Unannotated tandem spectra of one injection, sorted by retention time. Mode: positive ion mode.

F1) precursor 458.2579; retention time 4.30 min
397.2218 (100), 315.1765 (50), 401.2106 (29), 441.2066 (29), 399.2006 (25), 283.2043 (24)

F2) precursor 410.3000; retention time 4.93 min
114.0650 (100), 295.2227 (27), 410.3014 (24), 115.0679 (11), 296.2283 (9), 407.2344 (7)

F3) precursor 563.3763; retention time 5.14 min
563.3751 (100), 561.3349 (5), 233.0792 (3), 337.1055 (2)

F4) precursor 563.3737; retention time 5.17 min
563.3752 (100), 561.3419 (10), 137.0452 (3)

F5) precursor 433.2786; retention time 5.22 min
137.0441 (100), 139.0490 (16), 138.0481 (9), 262.1521 (7), 431.2466 (5), 209.1181 (5), 97.1030 (4)

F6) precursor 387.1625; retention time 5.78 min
136.9198 (100), 154.9315 (31), 305.1067 (18), 323.1162 (14), 341.1254 (11), 172.9390 (8), 325.1195 (7), 156.9258 (5)

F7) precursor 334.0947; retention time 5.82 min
149.0586 (100), 105.0326 (70), 160.9899 (49), 179.0004 (28), 197.0113 (13), 150.0616 (10), 249.0421 (7), 106.0357 (6), 267.0529 (5), 215.0214 (4)

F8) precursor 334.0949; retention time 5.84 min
149.0587 (100), 105.0325 (75), 160.9900 (51), 179.0006 (28), 197.0111 (13), 150.0621 (10), 249.0432 (6), 106.0357 (6), 215.0217 (5), 267.0528 (4)

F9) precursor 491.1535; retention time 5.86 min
334.0954 (100), 149.0587 (99), 105.0326 (66), 475.1059 (63), 371.0800 (24), 160.9902 (22), 476.1091 (17), 179.0007 (13), 249.0425 (12), 335.0990 (12)

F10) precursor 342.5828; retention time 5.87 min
105.0328 (100), 149.0581 (75), 220.9898 (16), 265.0143 (16), 340.2519 (14), 160.9897 (13), 150.0616 (13), 239.0004 (10), 194.9725 (9), 204.9693 (8)

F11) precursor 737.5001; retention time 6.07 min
737.5040 (100)

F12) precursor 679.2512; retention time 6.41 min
337.1049 (100), 365.1346 (63), 676.9053 (22), 676.4053 (22), 338.1052 (14), 366.1378 (10), 677.3984 (9), 617.4287 (7), 367.1426 (4), 616.8671 (4)

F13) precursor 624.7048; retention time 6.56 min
622.0328 (100), 624.7023 (22), 623.0354 (19), 540.0090 (11), 477.9924 (4), 558.0195 (4)

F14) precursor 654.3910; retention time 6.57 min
654.3884 (100), 365.1383 (27), 652.3814 (9), 652.0480 (8), 335.1664 (7), 652.7224 (5), 133.0874 (5), 163.0757 (4), 89.0579 (3), 177.1147 (2)

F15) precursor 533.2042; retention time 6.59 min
503.1414 (100), 163.0757 (93), 105.0333 (74), 362.1293 (50), 381.1036 (46), 504.1441 (30), 399.1144 (28), 301.1100 (23), 160.9917 (15), 521.1517 (12)

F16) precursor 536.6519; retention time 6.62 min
536.6490 (100), 534.6428 (18), 534.3403 (14), 534.9771 (14), 534.8414 (10), 133.0871 (4), 451.2328 (3), 89.0591 (3), 177.1121 (3), 121.0641 (3)

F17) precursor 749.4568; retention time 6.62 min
749.4536 (100), 133.0854 (3), 177.1124 (2), 89.0593 (1), 291.2328 (1), 746.4434 (1), 247.2068 (1), 746.9479 (1), 121.0645 (1), 165.0909 (1)

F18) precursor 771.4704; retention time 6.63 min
771.4670 (100), 133.0855 (2), 177.1124 (1), 89.0591 (1), 768.4582 (1), 247.2061 (1), 291.2329 (1), 768.9620 (1), 124.0809 (1)

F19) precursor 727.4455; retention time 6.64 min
727.4433 (100), 133.0863 (2), 177.1130 (1), 89.0601 (1), 247.2068 (1), 724.4355 (1), 291.2350 (1), 724.9352 (1), 121.0654 (1), 165.0924 (1)

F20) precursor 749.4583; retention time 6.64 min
749.4566 (100), 133.0871 (2), 247.2086 (1), 746.4460 (1), 746.9506 (1), 89.0595 (1), 291.2329 (1), 177.1132 (1), 121.0659 (1), 747.4554 (1)

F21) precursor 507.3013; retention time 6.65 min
507.2993 (100), 505.2949 (24), 89.0596 (7), 133.0872 (6), 277.0985 (5), 121.0640 (3), 407.2069 (3), 233.0691 (3), 375.1979 (3), 247.2056 (3)

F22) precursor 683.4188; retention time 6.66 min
683.4175 (100), 133.0867 (1), 680.4084 (1), 89.0595 (1), 680.9120 (1), 247.2072 (1), 291.2345 (1), 177.1139 (1), 681.4119 (1), 121.0650 (1)

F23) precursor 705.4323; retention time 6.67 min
705.4312 (100), 365.1399 (5), 133.0867 (2), 702.4235 (1), 247.2081 (1), 702.9255 (1), 366.1431 (1), 177.1124 (1), 121.0647 (1)

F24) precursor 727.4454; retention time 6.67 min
727.4446 (100), 133.0871 (2), 661.4049 (2), 661.9034 (2), 724.4316 (1), 89.0602 (1), 121.0654 (1), 177.1131 (1), 365.1427 (1), 291.2339 (1)

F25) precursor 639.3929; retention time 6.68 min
639.3900 (100), 636.3824 (2), 133.0867 (1), 89.0598 (1), 343.2264 (1), 596.3353 (1), 247.2075 (1), 121.0652 (1), 636.8816 (1), 177.1131 (1)

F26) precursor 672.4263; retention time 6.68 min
639.3898 (100), 639.8922 (70), 640.3927 (36), 133.0865 (27), 669.3934 (17), 647.3698 (13), 144.0772 (11), 177.1134 (10), 640.8938 (10), 407.2072 (10)

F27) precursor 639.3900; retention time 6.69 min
639.3890 (100), 343.2245 (3), 636.3816 (1), 133.0864 (1), 636.8822 (1), 89.0601 (1), 365.1377 (1), 637.3840 (1), 337.2085 (1), 177.1121 (1)

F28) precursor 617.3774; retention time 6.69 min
617.3752 (100), 540.0128 (4), 614.3676 (2), 477.9925 (1), 558.0249 (1), 133.0867 (1), 614.8692 (1), 393.9760 (1), 476.0002 (1), 455.9904 (1)

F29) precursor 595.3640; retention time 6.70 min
595.3620 (100), 592.3530 (2), 133.0867 (2), 247.2080 (1), 592.8516 (1), 552.3058 (1), 593.3576 (1), 121.0650 (1), 89.0599 (1), 124.0820 (1)

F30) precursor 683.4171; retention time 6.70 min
683.4161 (100), 133.0870 (3), 239.1333 (2), 365.1408 (2), 341.2707 (2), 257.1449 (2), 275.1552 (2), 439.3150 (2), 617.3718 (1), 385.1822 (1)

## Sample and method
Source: Homo sapiens
MS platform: maXis
Preparation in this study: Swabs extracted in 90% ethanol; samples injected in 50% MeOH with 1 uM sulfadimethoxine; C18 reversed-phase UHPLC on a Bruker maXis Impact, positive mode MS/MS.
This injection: clinical group: pregnant; material: vaginal swab; method: C18 RP-UHPLC, positive, Bruker maXis Impact; treatment: after probiotic supplement
Study: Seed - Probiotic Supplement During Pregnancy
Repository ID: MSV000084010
